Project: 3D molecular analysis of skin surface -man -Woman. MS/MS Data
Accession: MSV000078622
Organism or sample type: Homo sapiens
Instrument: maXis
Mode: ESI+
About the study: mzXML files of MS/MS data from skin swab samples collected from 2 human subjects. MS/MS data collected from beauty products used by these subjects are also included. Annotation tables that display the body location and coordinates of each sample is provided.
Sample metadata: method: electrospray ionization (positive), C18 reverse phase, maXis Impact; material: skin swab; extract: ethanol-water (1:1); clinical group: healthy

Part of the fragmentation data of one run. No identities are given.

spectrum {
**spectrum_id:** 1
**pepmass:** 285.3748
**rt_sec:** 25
223.239 1.00
121.099 0.98
182.083 0.88
167.093 0.86
222.084 0.80
111.081 0.78
163.094 0.70
183.110 0.69
143.072 0.67
166.086 0.66
}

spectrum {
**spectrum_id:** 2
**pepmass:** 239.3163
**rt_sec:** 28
128.984 1.00
206.052 0.97
133.097 0.90
209.039 0.83
221.086 0.78
139.116 0.68
237.091 0.67
237.198 0.65
220.064 0.63
135.042 0.60
}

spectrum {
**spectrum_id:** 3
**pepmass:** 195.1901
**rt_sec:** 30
150.053 1.00
151.052 0.59
167.042 0.54
185.976 0.53
133.090 0.49
148.044 0.49
156.973 0.49
153.049 0.46
152.032 0.38
151.035 0.36
}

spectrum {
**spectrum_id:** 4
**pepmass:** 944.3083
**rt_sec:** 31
229.153 1.00
190.047 0.96
400.057 0.86
557.051 0.79
836.574 0.79
212.111 0.77
383.084 0.75
342.251 0.71
403.907 0.71
686.012 0.71
}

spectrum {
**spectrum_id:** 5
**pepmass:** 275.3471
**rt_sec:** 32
257.247 1.00
218.014 0.32
128.052 0.30
140.108 0.29
98.985 0.28
219.056 0.28
194.974 0.26
259.116 0.26
219.232 0.26
234.942 0.26
}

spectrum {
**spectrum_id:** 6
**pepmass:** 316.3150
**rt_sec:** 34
240.032 1.00
155.032 0.98
254.918 0.98
276.072 0.98
270.110 0.94
288.153 0.94
260.036 0.92
196.112 0.88
270.863 0.86
90.026 0.82
}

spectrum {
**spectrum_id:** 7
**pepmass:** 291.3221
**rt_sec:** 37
160.132 1.00
273.219 0.97
131.005 0.36
158.082 0.36
193.112 0.35
229.114 0.32
139.036 0.31
249.979 0.31
190.074 0.29
128.104 0.28
}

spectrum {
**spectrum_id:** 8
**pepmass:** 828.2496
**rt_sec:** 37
716.923 1.00
651.569 0.96
679.528 0.96
386.972 0.94
157.085 0.80
256.104 0.80
198.085 0.76
664.051 0.74
201.016 0.66
324.968 0.66
}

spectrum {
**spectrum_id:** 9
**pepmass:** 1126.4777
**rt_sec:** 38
922.014 1.00
144.079 0.63
188.067 0.57
788.935 0.42
872.003 0.40
562.970 0.40
929.856 0.40
190.080 0.37
206.097 0.37
875.078 0.36
}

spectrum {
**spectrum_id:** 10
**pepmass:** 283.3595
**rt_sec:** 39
167.140 1.00
213.182 0.96
239.213 0.94
269.166 0.94
178.815 0.90
265.246 0.90
212.985 0.84
244.237 0.78
181.162 0.73
247.247 0.73
}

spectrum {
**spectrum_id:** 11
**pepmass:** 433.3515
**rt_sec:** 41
205.096 1.00
151.145 0.47
303.265 0.46
257.092 0.38
188.071 0.37
253.944 0.37
209.051 0.36
184.125 0.35
250.947 0.34
181.094 0.32
}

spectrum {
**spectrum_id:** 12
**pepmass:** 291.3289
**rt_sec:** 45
160.131 1.00
77.043 0.69
142.121 0.53
248.114 0.52
214.133 0.47
274.219 0.41
202.104 0.40
239.185 0.40
203.105 0.37
156.094 0.36
}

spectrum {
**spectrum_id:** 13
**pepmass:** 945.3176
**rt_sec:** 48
628.026 1.00
619.874 0.79
823.784 0.79
432.823 0.77
856.181 0.77
937.541 0.75
433.080 0.73
860.156 0.69
400.077 0.67
724.102 0.67
}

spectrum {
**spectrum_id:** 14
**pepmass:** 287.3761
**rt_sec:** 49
285.280 1.00
253.183 0.21
95.086 0.20
244.943 0.20
195.981 0.19
265.013 0.19
215.206 0.18
201.194 0.17
268.142 0.16
229.011 0.16
}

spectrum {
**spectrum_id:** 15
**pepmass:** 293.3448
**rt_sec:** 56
160.133 1.00
273.218 0.57
262.786 0.46
140.106 0.37
102.089 0.33
235.057 0.33
254.866 0.30
274.137 0.29
124.981 0.28
195.091 0.28
}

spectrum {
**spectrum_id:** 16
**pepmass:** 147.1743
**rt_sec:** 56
129.113 1.00
110.093 0.39
91.088 0.37
111.099 0.37
124.111 0.37
126.038 0.34
138.113 0.30
100.986 0.27
132.000 0.25
116.972 0.23
}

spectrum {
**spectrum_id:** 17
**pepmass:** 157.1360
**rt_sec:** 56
115.037 1.00
97.970 0.73
110.070 0.63
77.024 0.61
111.043 0.55
140.957 0.34
}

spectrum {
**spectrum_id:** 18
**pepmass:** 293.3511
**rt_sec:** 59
160.133 1.00
273.223 0.58
142.121 0.40
140.106 0.38
220.270 0.23
291.207 0.20
239.148 0.19
253.056 0.19
279.963 0.19
195.099 0.19
}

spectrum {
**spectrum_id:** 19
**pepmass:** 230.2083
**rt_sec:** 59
183.109 1.00
186.970 0.59
144.961 0.52
189.123 0.46
104.886 0.45
168.079 0.44
158.953 0.43
184.116 0.42
214.118 0.37
228.078 0.37
}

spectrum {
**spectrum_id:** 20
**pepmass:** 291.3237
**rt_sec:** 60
160.131 1.00
273.215 0.42
162.069 0.33
171.038 0.31
134.042 0.30
289.143 0.27
88.864 0.23
251.040 0.21
268.953 0.21
229.113 0.19
}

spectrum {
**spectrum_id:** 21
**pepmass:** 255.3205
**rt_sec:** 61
98.987 1.00
253.138 0.82
181.927 0.81
237.072 0.79
195.096 0.75
195.907 0.75
183.110 0.72
143.106 0.68
240.241 0.65
135.119 0.63
}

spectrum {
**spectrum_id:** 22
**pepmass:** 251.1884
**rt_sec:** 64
243.898 1.00
160.906 0.95
141.954 0.85
213.036 0.83
193.012 0.75
171.134 0.71
208.142 0.41
234.899 0.20
}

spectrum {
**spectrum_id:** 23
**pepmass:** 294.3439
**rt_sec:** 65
160.134 1.00
181.075 0.33
136.075 0.30
219.963 0.30
126.890 0.29
269.064 0.27
287.079 0.27
142.118 0.27
247.109 0.27
102.089 0.26
}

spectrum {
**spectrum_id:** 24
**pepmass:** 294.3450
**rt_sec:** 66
183.099 1.00
160.134 0.79
136.035 0.55
186.027 0.53
151.122 0.49
158.076 0.49
142.122 0.46
123.042 0.45
257.242 0.45
230.120 0.44
}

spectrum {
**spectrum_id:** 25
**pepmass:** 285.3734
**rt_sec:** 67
107.085 1.00
109.100 0.95
235.006 0.87
183.946 0.82
167.137 0.74
181.158 0.74
143.115 0.72
201.188 0.71
267.084 0.67
283.118 0.67
}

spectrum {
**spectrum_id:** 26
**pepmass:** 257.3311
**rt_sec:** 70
134.097 1.00
180.083 0.92
117.088 0.86
137.131 0.79
193.911 0.79
215.217 0.73
204.125 0.71
134.833 0.68
173.150 0.68
219.008 0.68
}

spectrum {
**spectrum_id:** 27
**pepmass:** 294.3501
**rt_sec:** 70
160.132 1.00
183.097 0.67
142.121 0.33
161.134 0.33
219.082 0.33
257.267 0.32
222.052 0.30
203.058 0.30
180.984 0.28
247.106 0.23
}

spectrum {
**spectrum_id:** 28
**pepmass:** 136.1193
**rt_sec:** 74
116.104 1.00
134.123 0.98
111.043 0.70
92.066 0.62
136.117 0.33
}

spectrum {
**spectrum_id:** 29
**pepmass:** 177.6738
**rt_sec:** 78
131.001 1.00
176.131 0.95
97.086 0.62
149.017 0.54
94.957 0.51
135.943 0.51
98.067 0.49
158.120 0.48
94.078 0.47
158.001 0.46
}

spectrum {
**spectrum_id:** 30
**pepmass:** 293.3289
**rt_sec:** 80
160.132 1.00
142.122 0.88
112.111 0.60
101.056 0.54
203.050 0.53
273.210 0.50
276.101 0.50
187.022 0.46
291.096 0.46
127.095 0.45
}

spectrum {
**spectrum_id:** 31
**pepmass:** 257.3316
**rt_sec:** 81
144.069 1.00
237.006 0.96
159.134 0.94
211.197 0.94
149.134 0.93
236.926 0.91
209.188 0.87
163.149 0.83
133.083 0.81
117.089 0.80
}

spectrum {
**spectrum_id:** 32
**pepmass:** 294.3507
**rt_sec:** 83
160.132 1.00
247.103 0.49
137.091 0.48
251.091 0.44
112.966 0.43
158.114 0.43
257.239 0.38
286.348 0.37
160.987 0.35
191.167 0.35
}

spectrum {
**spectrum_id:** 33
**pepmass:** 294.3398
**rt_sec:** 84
160.133 1.00
247.106 0.53
212.024 0.49
142.117 0.46
203.061 0.45
237.039 0.44
274.223 0.44
177.005 0.43
261.141 0.40
233.006 0.38
}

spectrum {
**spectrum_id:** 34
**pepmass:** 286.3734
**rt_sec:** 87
271.142 1.00
247.288 0.93
159.102 0.78
97.066 0.77
195.025 0.72
284.265 0.68
270.307 0.65
268.142 0.63
95.911 0.62
266.252 0.62
}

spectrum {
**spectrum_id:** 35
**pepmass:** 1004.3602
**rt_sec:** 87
943.993 1.00
944.988 0.40
494.185 0.31
809.920 0.29
850.183 0.29
690.073 0.26
684.887 0.25
784.872 0.20
817.031 0.20
591.895 0.19
}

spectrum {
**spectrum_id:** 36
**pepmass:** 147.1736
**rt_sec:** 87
129.114 1.00
108.020 0.44
132.007 0.36
128.943 0.32
106.023 0.28
}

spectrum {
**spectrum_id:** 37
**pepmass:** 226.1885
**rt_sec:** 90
171.117 1.00
207.022 0.93
167.101 0.65
141.961 0.62
100.939 0.58
190.997 0.58
151.037 0.55
128.952 0.53
194.866 0.53
206.991 0.53
}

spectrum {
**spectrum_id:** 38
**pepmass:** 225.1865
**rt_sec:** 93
141.955 1.00
124.045 0.59
189.129 0.56
131.003 0.51
223.061 0.43
163.039 0.42
180.995 0.41
222.135 0.38
207.053 0.37
182.957 0.36
}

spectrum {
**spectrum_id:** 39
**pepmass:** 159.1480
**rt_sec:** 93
141.959 1.00
116.974 0.80
104.144 0.63
142.103 0.61
116.092 0.51
97.976 0.50
139.037 0.46
141.092 0.44
100.075 0.41
97.064 0.39
}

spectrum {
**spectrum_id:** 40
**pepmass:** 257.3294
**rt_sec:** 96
164.057 1.00
237.220 0.88
169.033 0.85
195.066 0.83
189.997 0.75
215.203 0.66
76.013 0.63
166.058 0.63
177.158 0.63
113.960 0.61
}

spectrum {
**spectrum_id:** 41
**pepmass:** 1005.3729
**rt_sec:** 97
943.988 1.00
945.004 0.41
410.847 0.30
830.945 0.30
581.864 0.28
760.086 0.24
795.651 0.24
666.464 0.23
617.049 0.22
721.936 0.22
}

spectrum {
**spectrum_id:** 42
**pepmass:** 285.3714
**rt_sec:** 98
142.120 1.00
187.167 0.92
113.127 0.79
146.923 0.67
225.113 0.67
215.194 0.64
140.120 0.62
193.120 0.62
153.121 0.60
167.137 0.60
}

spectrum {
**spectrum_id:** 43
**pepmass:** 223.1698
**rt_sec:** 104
141.969 1.00
141.955 0.90
201.146 0.67
136.040 0.58
177.005 0.56
221.069 0.54
188.927 0.53
112.987 0.52
169.999 0.52
161.979 0.50
}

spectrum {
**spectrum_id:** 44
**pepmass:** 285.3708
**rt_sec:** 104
135.115 1.00
194.004 0.96
247.240 0.89
153.123 0.84
201.189 0.84
167.147 0.82
243.230 0.82
133.086 0.80
219.208 0.79
111.083 0.77
}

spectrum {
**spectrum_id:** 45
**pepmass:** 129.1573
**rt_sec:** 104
120.548 1.00
127.075 0.88
}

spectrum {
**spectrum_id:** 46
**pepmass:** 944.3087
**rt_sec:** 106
431.339 1.00
593.854 0.93
802.515 0.93
860.036 0.91
687.442 0.89
540.131 0.80
161.020 0.78
547.779 0.73
593.757 0.73
915.100 0.67
}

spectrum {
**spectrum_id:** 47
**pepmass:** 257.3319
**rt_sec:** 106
255.001 1.00
131.110 0.97
237.220 0.84
110.102 0.79
182.098 0.76
221.028 0.76
255.258 0.74
243.107 0.69
178.087 0.67
117.089 0.66
}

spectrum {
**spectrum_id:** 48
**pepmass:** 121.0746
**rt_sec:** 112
119.092 1.00
}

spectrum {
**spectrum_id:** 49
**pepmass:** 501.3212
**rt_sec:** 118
411.085 1.00
248.920 0.96
130.086 0.92
368.000 0.85
387.066 0.83
181.077 0.81
430.021 0.81
485.133 0.81
185.086 0.79
391.034 0.73
}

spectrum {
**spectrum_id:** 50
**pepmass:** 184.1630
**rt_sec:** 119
141.956 1.00
165.086 0.67
95.006 0.62
109.070 0.62
155.105 0.56
98.960 0.51
147.076 0.51
125.055 0.48
121.059 0.47
97.963 0.42
}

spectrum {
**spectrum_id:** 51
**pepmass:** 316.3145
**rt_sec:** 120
200.176 1.00
225.122 0.89
257.060 0.82
216.123 0.80
263.089 0.80
294.025 0.79
167.069 0.77
271.872 0.75
298.158 0.75
197.085 0.73
}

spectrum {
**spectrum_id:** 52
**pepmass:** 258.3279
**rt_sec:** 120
80.974 1.00
239.049 0.80
219.190 0.78
250.083 0.74
223.129 0.72
174.156 0.69
216.887 0.69
132.106 0.66
217.042 0.65
165.087 0.63
}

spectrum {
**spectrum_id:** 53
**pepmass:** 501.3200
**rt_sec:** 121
160.119 1.00
174.025 0.88
298.096 0.85
303.143 0.77
238.908 0.75
179.067 0.73
277.979 0.70
324.917 0.70
211.103 0.68
190.109 0.67
}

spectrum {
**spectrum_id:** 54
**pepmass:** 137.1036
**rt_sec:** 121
122.094 1.00
110.099 0.96
94.039 0.71
121.061 0.27
}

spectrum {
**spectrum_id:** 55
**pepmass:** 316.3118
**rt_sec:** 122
314.068 1.00
251.021 0.96
217.121 0.92
314.211 0.89
289.908 0.87
282.105 0.85
158.114 0.83
193.997 0.81
273.091 0.75
183.105 0.72
}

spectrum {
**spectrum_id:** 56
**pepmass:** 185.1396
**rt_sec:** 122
183.098 1.00
125.056 0.67
159.971 0.48
97.972 0.45
113.965 0.45
146.898 0.45
170.053 0.42
168.983 0.41
137.056 0.35
139.076 0.35
}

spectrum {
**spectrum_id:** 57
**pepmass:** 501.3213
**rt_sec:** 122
298.038 1.00
174.036 0.93
123.044 0.82
156.071 0.82
159.041 0.82
499.171 0.77
281.060 0.72
399.087 0.72
381.244 0.71
478.073 0.71
}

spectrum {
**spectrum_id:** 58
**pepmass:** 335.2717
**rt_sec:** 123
276.091 1.00
169.043 0.95
316.115 0.84
137.069 0.79
263.968 0.77
130.065 0.75
223.082 0.72
245.052 0.70
145.076 0.67
261.057 0.65
}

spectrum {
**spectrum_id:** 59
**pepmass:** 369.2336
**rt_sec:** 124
188.062 1.00
307.151 1.00
180.000 0.92
354.226 0.90
147.120 0.88
367.096 0.88
137.060 0.87
190.054 0.81
167.067 0.77
171.092 0.77
}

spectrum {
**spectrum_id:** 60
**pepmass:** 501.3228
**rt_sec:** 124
394.208 1.00
498.237 0.98
373.098 0.95
445.264 0.95
106.083 0.91
181.043 0.81
237.008 0.81
379.195 0.79
499.179 0.79
423.027 0.78
}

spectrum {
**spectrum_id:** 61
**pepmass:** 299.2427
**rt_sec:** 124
137.061 1.00
257.244 0.67
193.139 0.53
262.244 0.50
256.907 0.50
110.107 0.47
281.146 0.45
204.956 0.44
151.149 0.43
194.163 0.43
}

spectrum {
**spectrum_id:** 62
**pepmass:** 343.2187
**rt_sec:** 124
270.051 1.00
302.077 0.87
89.021 0.84
221.047 0.81
123.046 0.76
248.070 0.75
328.143 0.75
181.049 0.71
229.119 0.67
269.071 0.67
}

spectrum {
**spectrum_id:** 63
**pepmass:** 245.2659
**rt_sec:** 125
220.976 1.00
180.128 0.95
150.970 0.86
113.060 0.84
226.108 0.81
201.052 0.76
207.138 0.72
132.100 0.62
183.072 0.62
225.101 0.60
}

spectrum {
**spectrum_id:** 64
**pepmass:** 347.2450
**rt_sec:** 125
185.079 1.00
125.059 0.41
186.084 0.37
153.051 0.34
139.043 0.21
242.030 0.19
155.066 0.17
187.083 0.17
170.053 0.16
126.073 0.16
}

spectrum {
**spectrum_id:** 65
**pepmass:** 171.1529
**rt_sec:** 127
169.047 1.00
110.975 0.45
141.055 0.44
151.083 0.29
155.051 0.25
153.127 0.24
137.100 0.24
139.087 0.24
132.000 0.23
77.084 0.22
}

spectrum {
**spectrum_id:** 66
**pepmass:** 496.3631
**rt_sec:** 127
185.081 1.00
281.099 0.85
406.117 0.62
133.055 0.60
379.079 0.55
251.085 0.53
137.058 0.52
423.449 0.52
153.056 0.51
283.148 0.51
}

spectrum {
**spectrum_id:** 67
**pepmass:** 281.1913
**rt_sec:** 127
223.093 1.00
97.103 0.57
259.070 0.56
194.993 0.50
206.057 0.50
250.092 0.49
217.072 0.47
167.041 0.45
209.983 0.45
231.003 0.42
}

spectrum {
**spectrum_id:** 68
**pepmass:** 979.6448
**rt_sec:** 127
501.159 1.00
819.943 0.53
317.090 0.47
184.867 0.42
678.317 0.41
377.044 0.40
639.604 0.40
822.543 0.39
631.558 0.38
185.079 0.37
}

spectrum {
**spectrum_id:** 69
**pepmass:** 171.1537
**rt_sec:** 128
126.029 1.00
169.049 0.88
114.097 0.42
149.028 0.41
144.018 0.39
107.084 0.36
82.028 0.35
100.988 0.35
153.087 0.35
148.019 0.34
}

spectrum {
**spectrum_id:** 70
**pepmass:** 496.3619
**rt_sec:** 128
185.079 1.00
125.061 0.44
200.035 0.42
369.110 0.42
263.086 0.40
170.060 0.39
235.064 0.39
281.106 0.39
263.112 0.38
133.045 0.35
}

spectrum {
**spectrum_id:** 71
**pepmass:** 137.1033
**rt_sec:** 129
119.016 1.00
114.977 0.96
129.035 0.92
101.076 0.87
121.087 0.87
122.037 0.77
93.885 0.73
121.050 0.52
}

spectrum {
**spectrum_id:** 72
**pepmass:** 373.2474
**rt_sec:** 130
371.164 1.00
334.761 0.88
244.971 0.81
171.095 0.66
191.068 0.64
279.980 0.62
129.870 0.60
223.096 0.60
290.078 0.60
357.089 0.59
}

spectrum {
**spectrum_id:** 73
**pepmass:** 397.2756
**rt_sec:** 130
172.044 1.00
321.038 0.97
353.103 0.92
268.113 0.90
363.150 0.80
98.952 0.78
279.075 0.78
309.062 0.75
337.044 0.72
167.065 0.70
}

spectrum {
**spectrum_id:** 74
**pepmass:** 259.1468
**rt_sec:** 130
257.247 1.00
155.031 0.48
179.141 0.38
156.992 0.36
257.135 0.36
241.060 0.32
257.044 0.32
257.092 0.32
223.094 0.29
123.112 0.28
}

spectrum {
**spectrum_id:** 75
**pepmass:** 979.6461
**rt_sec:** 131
501.160 1.00
502.163 0.50
456.814 0.20
476.104 0.20
436.075 0.20
797.974 0.20
332.149 0.20
473.221 0.19
512.227 0.19
977.410 0.18
}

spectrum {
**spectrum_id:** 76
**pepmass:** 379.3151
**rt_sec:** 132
130.102 1.00
361.100 0.88
326.170 0.87
198.017 0.81
150.057 0.76
204.111 0.75
299.042 0.74
298.103 0.72
224.266 0.71
295.881 0.69
}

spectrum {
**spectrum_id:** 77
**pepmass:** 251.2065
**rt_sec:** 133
179.043 1.00
156.098 0.88
196.039 0.81
226.150 0.81
98.988 0.78
181.061 0.70
217.104 0.64
210.020 0.61
232.068 0.61
163.096 0.60
}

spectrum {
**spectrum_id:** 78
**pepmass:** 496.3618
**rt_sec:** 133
185.082 1.00
317.118 0.57
170.053 0.50
348.207 0.49
230.742 0.37
492.828 0.37
333.095 0.36
201.016 0.35
282.104 0.35
202.961 0.35
}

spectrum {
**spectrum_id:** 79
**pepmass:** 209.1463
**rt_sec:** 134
152.981 1.00
149.057 0.87
166.058 0.87
207.066 0.87
175.082 0.85
203.052 0.85
119.081 0.80
150.098 0.78
190.960 0.68
145.956 0.67
}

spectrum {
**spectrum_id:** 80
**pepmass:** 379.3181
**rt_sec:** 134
170.975 1.00
228.854 0.98
286.045 0.96
233.072 0.94
347.146 0.82
337.211 0.80
358.104 0.80
195.085 0.78
319.164 0.76
175.003 0.68
}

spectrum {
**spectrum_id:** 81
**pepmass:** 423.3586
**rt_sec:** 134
267.155 1.00
333.139 1.00
209.096 0.95
212.102 0.88
239.138 0.87
350.077 0.83
223.087 0.82
420.762 0.82
377.044 0.78
189.051 0.77
}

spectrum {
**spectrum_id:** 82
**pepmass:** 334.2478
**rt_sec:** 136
137.058 1.00
167.068 0.64
188.072 0.36
315.127 0.22
123.050 0.20
158.113 0.19
289.078 0.19
168.077 0.19
193.083 0.19
189.073 0.18
}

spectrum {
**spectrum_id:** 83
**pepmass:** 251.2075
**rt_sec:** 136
158.008 1.00
214.835 1.00
115.956 0.91
229.060 0.91
232.083 0.88
207.064 0.86
215.065 0.86
200.996 0.84
203.075 0.79
213.923 0.79
}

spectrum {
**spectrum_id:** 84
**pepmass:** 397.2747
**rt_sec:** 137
167.072 1.00
378.843 0.76
178.022 0.74
352.094 0.70
151.100 0.68
346.297 0.68
182.048 0.64
213.077 0.63
395.149 0.63
176.951 0.61
}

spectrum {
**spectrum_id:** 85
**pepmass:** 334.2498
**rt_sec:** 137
167.069 1.00
137.059 0.88
315.112 0.53
255.105 0.43
138.060 0.43
188.071 0.42
268.070 0.38
317.074 0.35
92.022 0.34
94.043 0.32
}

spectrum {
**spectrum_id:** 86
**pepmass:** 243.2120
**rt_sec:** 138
197.126 1.00
132.101 0.42
113.060 0.32
207.137 0.27
221.056 0.27
163.109 0.26
189.128 0.25
228.105 0.24
99.121 0.23
97.057 0.22
}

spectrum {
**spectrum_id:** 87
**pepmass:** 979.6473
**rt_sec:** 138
501.156 1.00
502.160 0.34
503.172 0.18
202.055 0.11
749.582 0.09
741.822 0.09
328.936 0.09
193.042 0.08
756.713 0.08
185.073 0.07
}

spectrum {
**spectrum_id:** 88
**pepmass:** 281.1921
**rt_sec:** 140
263.095 1.00
259.059 0.78
268.070 0.70
231.015 0.60
232.055 0.58
185.077 0.57
211.023 0.56
145.861 0.55
105.069 0.50
127.040 0.50
}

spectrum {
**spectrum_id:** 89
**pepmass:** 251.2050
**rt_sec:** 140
229.068 1.00
108.058 0.85
227.055 0.85
165.123 0.84
119.084 0.82
205.050 0.82
249.113 0.82
233.082 0.78
130.077 0.76
193.075 0.75
}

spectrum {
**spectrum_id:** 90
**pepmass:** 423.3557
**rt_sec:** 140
376.102 1.00
421.265 1.00
238.109 0.89
385.159 0.85
217.148 0.82
268.129 0.81
291.087 0.81
353.144 0.77
237.959 0.76
361.082 0.76
}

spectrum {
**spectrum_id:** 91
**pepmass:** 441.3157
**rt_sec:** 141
197.055 1.00
221.056 0.95
385.905 0.94
297.368 0.86
211.144 0.81
251.132 0.81
156.066 0.78
383.111 0.73
303.088 0.72
161.978 0.70
}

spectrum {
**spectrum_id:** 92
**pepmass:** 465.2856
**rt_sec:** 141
251.118 1.00
164.193 0.56
169.045 0.52
239.117 0.52
228.972 0.51
463.146 0.51
207.941 0.47
233.170 0.47
301.155 0.46
370.999 0.46
}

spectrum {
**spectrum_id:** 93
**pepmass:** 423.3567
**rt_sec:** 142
324.330 1.00
207.141 0.90
283.943 0.86
139.076 0.85
162.994 0.85
375.111 0.81
384.179 0.81
413.007 0.80
363.039 0.78
123.042 0.69
}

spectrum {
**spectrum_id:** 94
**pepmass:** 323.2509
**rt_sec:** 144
285.277 1.00
265.075 0.79
271.164 0.59
223.108 0.56
275.051 0.54
177.046 0.53
267.269 0.49
300.116 0.49
281.104 0.48
263.080 0.47
}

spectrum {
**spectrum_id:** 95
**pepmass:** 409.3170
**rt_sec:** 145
393.667 1.00
272.167 0.95
340.042 0.95
323.062 0.93
243.121 0.89
272.092 0.85
137.053 0.84
278.168 0.84
165.018 0.82
230.066 0.80
}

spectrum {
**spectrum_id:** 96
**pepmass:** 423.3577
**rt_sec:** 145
331.228 1.00
353.155 0.95
297.131 0.83
137.069 0.80
154.049 0.80
323.978 0.78
239.138 0.77
134.058 0.72
122.066 0.69
251.009 0.69
}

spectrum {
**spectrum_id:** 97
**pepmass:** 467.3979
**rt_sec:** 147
277.144 1.00
465.148 0.96
269.139 0.95
285.248 0.88
106.046 0.86
116.056 0.84
209.116 0.82
251.131 0.82
136.074 0.79
241.136 0.79
}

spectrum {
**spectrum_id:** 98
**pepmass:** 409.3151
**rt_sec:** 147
352.068 1.00
124.037 0.98
183.234 0.96
167.069 0.72
281.140 0.72
209.076 0.70
299.048 0.70
347.079 0.68
365.055 0.68
136.060 0.67
}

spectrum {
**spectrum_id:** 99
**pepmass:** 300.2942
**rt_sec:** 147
257.250 1.00
258.249 0.83
277.180 0.80
109.061 0.72
128.105 0.65
188.106 0.64
206.146 0.64
252.091 0.63
97.028 0.61
134.035 0.57
}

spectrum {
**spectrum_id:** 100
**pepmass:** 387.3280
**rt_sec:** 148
207.137 1.00
225.149 0.20
209.154 0.18
189.125 0.18
162.134 0.17
385.086 0.17
119.083 0.14
123.079 0.14
200.015 0.14
244.087 0.13
}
